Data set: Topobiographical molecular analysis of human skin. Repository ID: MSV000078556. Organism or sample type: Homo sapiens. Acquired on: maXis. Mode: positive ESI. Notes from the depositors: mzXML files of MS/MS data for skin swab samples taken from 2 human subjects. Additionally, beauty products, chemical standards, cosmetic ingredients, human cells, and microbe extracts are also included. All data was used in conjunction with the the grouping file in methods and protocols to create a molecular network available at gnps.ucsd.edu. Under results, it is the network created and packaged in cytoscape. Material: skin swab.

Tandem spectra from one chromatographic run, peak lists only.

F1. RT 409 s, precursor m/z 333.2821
50-100% | 149.0583
10-50% | 105.0327, 107.0682, 133.0922, 150.0616, 151.0949
0-10% | 89.0575, 91.0536, 106.0324, 106.0631, 110.9734, 118.0487, 127.1472, 128.0617, 149.8817, 152.0974, 156.8864, 177.9657, 183.2115, 203.9605, 209.0545, 248.1385, 295.1323, 321.1658, 325.1831

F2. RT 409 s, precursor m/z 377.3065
50-100% | 133.0834, 195.1224
10-50% | 151.0945, 177.1077, 196.1261, 271.2622
0-10% | 107.0686, 113.1327, 127.1441, 128.1472, 134.0909, 138.1455, 160.9819, 171.1366, 178.1249, 183.2048, 191.1771, 198.0162, 213.0374, 237.0563, 301.0742, 309.1658, 338.3313

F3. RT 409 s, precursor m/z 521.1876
50-100% | 105.0312, 115.0737, 133.1028, 178.0897, 193.1216, 207.0471, 233.1148, 234.1237, 254.2832, 277.1453, 282.1237, 287.0020, 307.1729, 321.1701, 322.1777, 341.0539, 360.2394, 449.1609, 519.3263
10-50% | 105.0704, 147.0474, 207.1330, 240.9845, 315.0314, 383.7121, 475.1406, 481.1836, 483.2661

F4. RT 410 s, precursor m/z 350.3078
50-100% | 151.0954
10-50% | 133.0847, 152.0988, 333.2990
0-10% | 107.0690, 141.1614, 183.2068, 241.1574, 334.2624, 334.3002, 334.3387, 335.3065

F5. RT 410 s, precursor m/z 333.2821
50-100% | 149.0579
10-50% | 105.0323, 133.0838, 150.0618, 151.0627, 151.0942
0-10% | 138.1338, 150.1349, 154.0036, 178.9883, 293.1819, 305.2039, 309.0330, 331.2132

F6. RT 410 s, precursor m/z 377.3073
50-100% | 133.0845, 195.1225
10-50% | 183.2048, 196.1265, 232.0869, 325.7175, 337.0981
0-10% | 100.0731, 127.1453, 134.0911, 141.1149, 177.1071, 194.7702, 194.8757, 220.0352, 251.1762, 276.2986, 305.2143, 333.2962, 341.2669, 362.3186

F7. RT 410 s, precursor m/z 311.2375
50-100% | 309.1271
10-50% | 91.0536, 98.9772, 105.0296, 112.9868, 116.0676, 121.0988, 127.1050, 136.0040, 145.0962, 155.1803, 161.0904, 199.1424, 207.1759, 227.0413, 231.9203, 235.2060, 251.1699, 253.1336, 267.2657, 277.1023, 293.1921, 309.1973, 309.2245

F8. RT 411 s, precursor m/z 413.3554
50-100% | 395.3676
10-50% | 105.0678, 107.0867, 109.0985, 117.0668, 135.1174, 137.1293, 161.1290, 177.1264, 191.1398, 205.1577, 211.1467, 255.2048, 349.1067, 396.3665
0-10% | 129.0670, 132.0932, 133.1028, 140.0612, 149.1280, 170.1185, 173.1375, 195.1172, 215.1795, 217.0754, 307.0475, 344.2040, 411.3546

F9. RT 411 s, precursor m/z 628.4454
50-100% | 413.3766, 414.3784
10-50% | 133.1028, 201.1620, 295.1924, 337.1048, 395.3652, 431.3868
0-10% | 100.1108, 139.1450, 159.1172, 173.1356, 200.1508, 233.1785, 238.1687, 254.0803, 255.2140, 279.1679, 284.2467, 295.2621, 299.2658, 311.2558, 338.1046, 396.3741, 415.3786, 429.3746, 432.3914, 447.3466

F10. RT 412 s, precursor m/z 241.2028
50-100% | 205.1935
10-50% | 97.0999, 107.0835, 111.0795, 121.1001, 123.1151, 125.0935, 135.1157, 139.1110, 149.1307, 153.1257, 167.1410, 206.1974, 223.2034
0-10% | 95.0841, 97.0639, 109.1005, 111.1151, 113.0565, 113.0936, 121.0636, 129.0861, 137.1319, 143.1049, 163.0723, 163.1468, 181.1580, 224.2100

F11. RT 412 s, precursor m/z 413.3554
50-100% | 395.3630
10-50% | 106.0733, 115.0545, 116.0513, 119.0791, 120.0883, 131.0851, 133.1021, 135.1167, 159.1139, 161.0954, 172.1098, 173.1372, 175.1154, 177.1276, 201.1580, 208.0553, 221.2312, 231.1780, 255.2083, 265.2122, 271.2491, 279.2344, 310.1489, 396.3694, 411.0346, 411.2376, 411.3690

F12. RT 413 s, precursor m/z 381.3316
50-100% | 105.0670, 133.0975, 145.0991, 159.1176, 282.2480
10-50% | 95.0850, 107.0811, 109.1026, 115.0523, 116.9861, 129.0693, 131.0865, 137.1284, 139.1450, 144.0945, 147.1196, 174.1353, 185.1311, 196.0152, 203.1718, 215.0210, 224.0405, 242.1957, 275.2726, 279.1977, 285.2464, 335.2590, 353.3189

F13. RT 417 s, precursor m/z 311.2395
50-100% | 105.0337, 187.1004, 228.1391, 309.1285, 309.2463
10-50% | 153.1266, 157.9816, 165.1583, 173.0824, 224.1358, 229.2174, 263.1797, 265.1314, 267.2203, 270.0292, 277.2380, 293.2511, 298.6780, 304.0311, 309.3127

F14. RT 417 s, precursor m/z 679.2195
50-100% | 365.1342
10-50% | 337.1048, 366.1364
0-10% | 96.0881, 105.0683, 125.0979, 170.1056, 213.1119, 219.2015, 231.0975, 235.1402, 245.1349, 261.1484, 280.1314, 287.0998, 327.1976, 335.0190, 338.1042, 350.2019, 365.0789, 365.2271, 366.2918, 367.1465, 427.2708, 494.6966, 559.7831, 641.4897, 677.4780

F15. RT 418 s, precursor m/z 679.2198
50-100% | 337.1014, 365.1324
10-50% | 366.1414
0-10% | 105.0275, 115.0779, 137.1284, 151.1084, 155.1406, 199.1059, 225.0564, 227.1223, 257.0934, 263.1698, 293.2805, 309.9877, 338.1028, 351.2032, 389.2385, 414.9050, 449.3334, 454.3668, 631.3008, 633.3156, 658.7990, 675.4346, 676.3463, 677.4149, 677.4550

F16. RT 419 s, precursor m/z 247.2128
50-100% | 229.2143
10-50% | 103.0732, 230.2179
0-10% | 89.0554, 91.0535, 92.0599, 95.0872, 101.0579, 102.0657, 109.0990, 110.9565, 117.0890, 121.0943, 125.0949, 125.1328, 131.1025, 137.1330, 143.1057, 145.1193, 149.1380, 153.1264, 169.1208, 170.0535, 173.1512, 181.1678, 191.1729, 201.0406, 209.1839

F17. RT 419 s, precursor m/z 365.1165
50-100% | 251.0458
10-50% | 152.0606, 243.0939, 252.0487, 285.1313, 319.1525, 336.1732, 337.1607, 339.1643, 344.1686
0-10% | 107.0707, 116.0546, 122.9743, 131.0008, 146.0676, 149.0211, 163.0839, 182.9717, 190.9928, 193.1199, 201.0462, 237.1908, 241.1849, 277.0932, 297.1712, 303.1493, 304.1451, 345.1771

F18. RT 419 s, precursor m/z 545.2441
50-100% | 142.9377, 425.3277
10-50% | 121.1015, 140.1128, 141.1124, 145.0171, 149.0599, 163.1432, 177.0521, 245.1813, 265.1279, 273.1777, 300.2638, 317.0245, 325.2437, 337.0939, 346.3539, 421.2873, 429.7603, 441.3174, 457.2912, 466.4105, 509.3884, 525.3504, 542.5089, 543.1014, 543.3007, 543.5017

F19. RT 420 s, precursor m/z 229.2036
50-100% | 103.0740
10-50% | 95.0822, 107.0824, 111.1166, 117.0908, 125.0957, 131.1039, 135.1190, 145.1193, 149.1310, 157.1007, 159.1369, 163.1398, 167.1392, 191.1771
0-10% | 97.0994, 101.0760, 104.0782, 105.0276, 111.0805, 125.1308, 132.1138, 135.1028, 145.9333, 149.0599, 149.1125, 151.1158, 182.9600

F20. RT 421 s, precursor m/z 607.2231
50-100% | 163.0739
10-50% | 105.0324, 164.0781, 221.1140, 267.1540, 337.0981, 365.1330, 366.1447, 427.1611, 605.4461
0-10% | 106.0363, 115.0555, 130.0743, 133.0892, 149.0214, 162.0888, 165.0766, 261.1182, 296.2266, 300.1679, 337.2209, 395.3673, 443.3193, 445.3625, 447.3766, 449.2498, 490.2585, 504.2947

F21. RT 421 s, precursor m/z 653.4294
50-100% | 337.1031
10-50% | 338.1078
0-10% | 117.0895, 129.0785, 133.0855, 164.0794, 222.1432, 255.0512, 279.2314, 311.2533, 333.2494, 339.1063, 339.2051, 340.2213, 344.1610, 350.3287, 365.1348, 366.1325, 379.2662, 439.3306, 517.6874, 536.4142, 594.4066, 610.3628, 613.9389, 645.4523, 646.3719, 650.3865

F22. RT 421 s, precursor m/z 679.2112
50-100% | 337.1047, 365.1333
10-50% | 338.1053, 366.1374
0-10% | 98.9763, 106.0776, 133.1006, 149.0554, 163.0713, 164.0794, 165.0894, 188.1177, 235.2021, 239.1795, 254.1376, 255.0639, 287.1371, 287.6831, 293.2775, 325.2014, 359.2187, 366.2008, 367.1396, 435.3184, 450.2365, 501.3390, 677.4075, 677.4509

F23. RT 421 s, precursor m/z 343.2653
50-100% | 163.0741
10-50% | 105.0321, 251.2341
0-10% | 95.0832, 97.9918, 106.0360, 111.0792, 113.9866, 123.1147, 135.1159, 137.1356, 145.1107, 165.0768, 187.0707, 192.0387, 200.1736, 213.0463, 214.9601, 233.2243, 234.2299, 240.2631, 241.1453, 285.1663, 307.2673, 341.2398, 341.2929, 341.3504, 343.2645

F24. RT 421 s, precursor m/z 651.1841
50-100% | 337.1040
10-50% | 338.1037, 365.1329
0-10% | 133.0840, 147.0451, 153.0947, 161.1006, 163.0731, 209.8950, 219.0398, 255.1020, 308.7223, 311.2524, 320.8633, 323.1967, 337.0347, 353.2074, 366.1422, 374.2725, 399.1627, 428.2293, 447.3471, 498.2410, 531.3610, 619.4440, 633.4166, 645.4567, 647.4794

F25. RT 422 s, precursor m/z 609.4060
50-100% | 395.3649
10-50% | 105.0333, 163.0747, 177.1129, 221.1146, 315.2999, 393.3487, 396.3689, 397.3799, 411.3528, 577.3712
0-10% | 95.0910, 161.1296, 164.0786, 261.1229, 267.1569, 289.2851, 302.2970, 337.1069, 365.1371, 366.1312, 369.1443, 429.3665, 433.3710, 447.3853, 601.4211, 601.9249, 603.4058

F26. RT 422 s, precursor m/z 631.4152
50-100% | 629.2355
10-50% | 261.1066, 409.1231, 507.1976
0-10% | 120.0728, 149.0578, 201.1284, 209.1237, 243.0990, 262.1131, 285.0253, 287.0869, 332.1470, 337.0983, 338.1013, 339.1094, 340.2653, 355.2892, 365.1337, 410.1254, 411.1373, 413.3777, 420.3378, 457.3729, 501.3212, 508.1984, 629.0858, 629.4090

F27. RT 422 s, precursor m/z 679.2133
50-100% | 337.1037, 365.1335
10-50% | 338.1057, 366.1377
0-10% | 149.0976, 164.0030, 174.0202, 174.1093, 217.1929, 229.1434, 251.1985, 256.2656, 287.1640, 315.2011, 344.1418, 350.3250, 366.1931, 390.2714, 395.3624, 433.7229, 568.2732, 615.4276, 643.4183, 669.7863, 675.4531, 677.3386, 677.4453, 677.4883

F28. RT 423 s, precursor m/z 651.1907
50-100% | 337.1029
10-50% | 338.1057, 365.1324
0-10% | 141.1623, 163.0747, 164.0794, 177.1155, 195.0702, 203.1013, 237.1330, 241.1329, 245.1369, 251.0725, 289.2601, 309.2640, 311.2563, 315.1164, 336.9909, 339.0980, 339.1806, 343.1526, 365.2958, 366.1392, 387.2177, 457.3431, 527.7740, 590.3419, 594.2855

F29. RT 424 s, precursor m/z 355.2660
50-100% | 133.0957, 155.1450, 219.0133, 245.2256, 263.2357, 293.0404, 331.3069
10-50% | 97.0670, 101.0421, 105.0358, 105.0643, 109.0073, 111.1139, 127.1096, 141.1245, 141.9855, 152.0772, 158.8526, 163.0724, 175.1419, 179.1740, 198.0751, 291.0445, 314.2841, 321.2751, 324.6924, 328.1876, 353.2431

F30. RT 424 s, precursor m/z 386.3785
50-100% | 368.3870
10-50% | 350.3693, 369.3906
0-10% | 147.0258, 165.9847, 233.0816, 249.0290, 259.1220, 268.0565, 278.2489, 307.1663, 313.2592, 343.2056, 350.3138, 352.3522, 361.2224, 367.3087, 368.0369, 368.2620, 370.3969, 384.4060

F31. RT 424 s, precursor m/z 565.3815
50-100% | 556.8954, 557.4044
10-50% | 102.0637, 111.0824, 117.0895, 133.0868, 135.1106, 149.0588, 149.1355, 155.1037, 177.1080, 178.0959, 197.1137, 251.1229, 265.1608, 285.0723, 285.2808, 323.1967, 340.2176, 419.2299, 481.2625, 487.3606, 552.4601, 557.4857, 557.8987, 559.3699, 560.8589, 562.4963

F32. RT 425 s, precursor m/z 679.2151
50-100% | 365.1335
10-50% | 337.1031, 366.1376, 677.3456
0-10% | 163.0775, 165.1226, 166.0949, 172.1135, 192.1048, 219.0780, 221.1398, 240.0936, 249.1075, 287.1438, 338.1098, 346.0105, 367.1401, 378.2370, 379.7271, 426.9795, 455.3640, 502.7779, 637.3055, 641.4127, 662.5765, 669.3439, 675.4524, 677.4532

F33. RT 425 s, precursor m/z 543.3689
50-100% | 534.8815, 535.3842
10-50% | 111.1160, 124.0773, 133.0849, 146.0920, 191.0730, 199.1287, 233.0726, 259.0821, 261.1070, 267.1524, 271.1087, 279.2249, 282.9782, 285.2772, 289.1535, 328.2597, 373.3501, 396.3278, 421.3005, 436.7765, 473.0892, 509.2136, 527.3944, 535.8848, 537.3651, 541.3981

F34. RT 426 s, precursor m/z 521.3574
50-100% | 512.8688, 513.3740
0-10% | 102.0659, 124.0784, 133.0834, 185.1071, 228.1062, 285.2740, 295.1975, 297.2163, 328.2776, 336.7646, 359.2563, 371.7880, 396.2761, 406.2565, 414.7417, 425.2803, 446.8342, 487.2871, 487.5461, 504.3438, 513.8702, 514.3663, 514.8799, 515.3473, 515.8542, 519.3217

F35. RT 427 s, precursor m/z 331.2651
50-100% | 149.0585
10-50% | 105.0323, 150.0614, 313.2717, 314.2752
0-10% | 95.0833, 106.0407, 109.0996, 124.1193, 137.1286, 148.9364, 149.9621, 151.0634, 151.1457, 165.1607, 193.1202, 203.1296, 209.1093, 221.2415, 239.2358, 240.2362, 257.2466, 258.2043, 268.2485, 275.2613, 296.2266, 303.1999, 313.2031

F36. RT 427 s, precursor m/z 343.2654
50-100% | 163.0735
10-50% | 105.0315, 125.0980, 164.0766, 233.2248, 234.2234, 251.2343, 302.1449
0-10% | 106.0366, 107.0853, 121.0999, 123.0584, 127.0782, 135.1198, 147.0861, 150.1326, 151.1423, 153.1242, 165.0806, 167.1882, 195.1785, 205.1948, 279.0121, 293.2877, 305.0722, 312.1903, 325.2715, 341.2620

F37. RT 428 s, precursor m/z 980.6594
50-100% | 117.0958, 133.0798, 141.0676, 175.0916, 177.1179, 184.0102, 203.0500, 221.1465, 271.2326, 299.1934, 306.1457, 309.2006, 311.1881, 365.1432, 386.3991, 387.0294, 405.1905, 475.0622, 477.4746, 480.1414, 486.2950, 567.4574, 616.4380, 728.4280, 926.5978, 963.6772, 964.6708, 977.5842

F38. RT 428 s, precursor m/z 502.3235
50-100% | 499.3700
10-50% | 133.0832, 161.1206, 177.1109, 261.1032, 327.7586, 395.2274, 465.3334, 490.8542, 491.3566, 491.8558, 493.3342, 499.8705, 500.3715
0-10% | 126.9861, 146.0941, 246.1349, 298.1764, 305.1689, 351.1979, 375.2072, 383.7391, 395.7375, 429.2784, 442.0302, 482.3943, 493.0614, 493.8829

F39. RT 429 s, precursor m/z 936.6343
50-100% | 141.0629, 395.3668, 919.6556
10-50% | 104.0598, 133.0843, 159.1180, 181.0964, 218.1144, 221.1364, 285.2754, 309.3060, 324.1511, 347.1350, 347.2522, 419.2005, 425.2508, 481.2441, 495.2623, 501.7387, 510.3616, 547.4050, 565.2902, 615.4559, 638.4592, 640.3998, 650.3549, 739.8480, 794.3766

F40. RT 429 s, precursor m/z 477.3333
50-100% | 468.8436, 469.3453
10-50% | 102.0677, 133.0854, 223.1247, 277.1492, 299.0558, 333.1834, 371.2279, 424.3616, 459.3854, 469.3980, 469.8453, 471.3268, 471.8222, 475.3346
0-10% | 95.0811, 118.0702, 174.1090, 210.1222, 215.1791, 224.0493, 295.6925, 319.2372, 327.7513, 329.3065, 371.7890, 405.2919

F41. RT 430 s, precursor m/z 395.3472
50-100% | 133.1004, 145.0997
10-50% | 95.0842, 105.0692, 107.0847, 109.0996, 117.0674, 119.0846, 125.1302, 129.0695, 131.0843, 147.1162, 149.1298, 157.0990, 159.1154, 161.1335, 163.1460, 173.1322, 179.1749, 201.1622, 213.1620, 215.1741, 227.1800, 241.1917, 255.2094, 256.2080, 275.2724, 289.2857

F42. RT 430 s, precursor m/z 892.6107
50-100% | 125.0579, 133.0848, 177.1088, 875.6339, 876.6262, 890.5231
10-50% | 117.0873, 149.0247, 159.0004, 207.1331, 265.1675, 282.1591, 283.0883, 285.2890, 286.2819, 337.0966, 338.1048, 372.3133, 395.3757, 398.2256, 457.2494, 504.0044, 618.0095, 627.1671, 719.8207, 735.1033, 868.3907, 889.5829

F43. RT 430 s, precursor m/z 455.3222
50-100% | 446.8280, 449.3042
10-50% | 102.0679, 141.1138, 177.1101, 270.1338, 276.1567, 285.2773, 296.1903, 329.3085, 340.2041, 340.7072, 351.1955, 415.0634, 421.3521, 438.3257, 447.3316, 447.8295, 449.8087, 450.3024
0-10% | 133.0820, 201.1480, 210.1109, 243.1468, 352.2476, 435.2786, 445.1588, 453.3394

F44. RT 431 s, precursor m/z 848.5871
50-100% | 831.6026
10-50% | 117.0887, 123.1134, 127.1543, 133.0838, 175.0938, 177.1089, 221.1386, 285.2752, 311.2985, 316.1970, 333.2527, 371.2206, 427.2216, 434.2982, 477.3056, 489.3077, 532.3922, 762.6044, 766.5131, 832.5967, 833.6105, 834.6151
0-10% | 178.1143, 221.0953, 359.2365, 447.1407, 787.5825

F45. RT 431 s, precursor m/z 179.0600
50-100% | 161.0592
10-50% | 118.0429, 133.0616, 162.0624
0-10% | 89.0369, 90.0509, 101.9473, 102.0457, 103.0503, 115.9777, 121.0988, 125.0935, 129.0445, 134.0647, 159.0906, 159.9569, 161.0980, 163.0620, 177.0836, 177.1074

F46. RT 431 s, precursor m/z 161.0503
50-100% | 105.0318, 133.0634
10-50% | 103.0504, 118.0399, 134.0669
0-10% | 93.0680, 102.0417, 105.0643, 106.0365, 115.0524, 115.9584, 116.9711, 124.9623, 126.9616

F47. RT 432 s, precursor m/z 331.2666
50-100% | 149.0582, 239.2353, 313.2720
10-50% | 123.1153, 240.2373, 257.2456, 314.2759
0-10% | 95.0840, 97.1005, 103.0719, 105.0314, 106.0354, 109.0998, 125.1298, 127.1454, 135.1127, 137.1310, 138.1373, 150.0614, 151.1451, 165.1611, 217.0373, 221.2247, 222.2266, 258.2484, 275.2591, 315.2735, 331.2687

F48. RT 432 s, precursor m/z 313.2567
50-100% | 105.0319, 149.0575, 311.1648
10-50% | 98.1019, 103.0746, 105.0690, 109.0985, 117.0657, 118.0761, 127.1453, 135.0407, 150.0618, 151.0424, 161.0961, 162.0962, 167.0235, 177.0538, 193.1504, 198.0301, 199.0442, 203.1033, 217.0344, 219.2072, 239.2343, 257.2448, 271.2248, 275.2653, 311.2492

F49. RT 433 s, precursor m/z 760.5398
50-100% | 743.5485
10-50% | 133.0855, 177.1127, 221.1388, 285.2727, 317.1931, 329.3058, 353.2145, 398.2453, 427.2057, 428.1928, 429.2828, 479.3917, 483.3381, 547.3207, 744.5521, 745.5534
0-10% | 199.1453, 242.2609, 283.2053, 286.2742, 344.9828, 347.3021, 395.8327, 404.8187, 461.3880, 481.3433, 746.5529

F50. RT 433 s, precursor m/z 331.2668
50-100% | 149.0583
10-50% | 105.0324, 137.1332, 239.2341, 240.2428, 313.2718
0-10% | 95.0870, 106.0351, 107.0359, 109.1009, 123.1171, 124.1184, 127.1431, 150.0632, 151.1476, 163.1510, 165.1608, 201.1789, 209.1839, 221.2236, 222.2290, 233.2241, 257.2466, 266.0678, 275.2528, 299.1902, 311.1883, 314.2689

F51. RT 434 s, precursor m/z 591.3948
50-100% | 411.3604
10-50% | 412.3633, 429.3705
0-10% | 95.0841, 107.0840, 157.0981, 159.1131, 202.1727, 301.2097, 337.1072, 413.3692, 430.3748
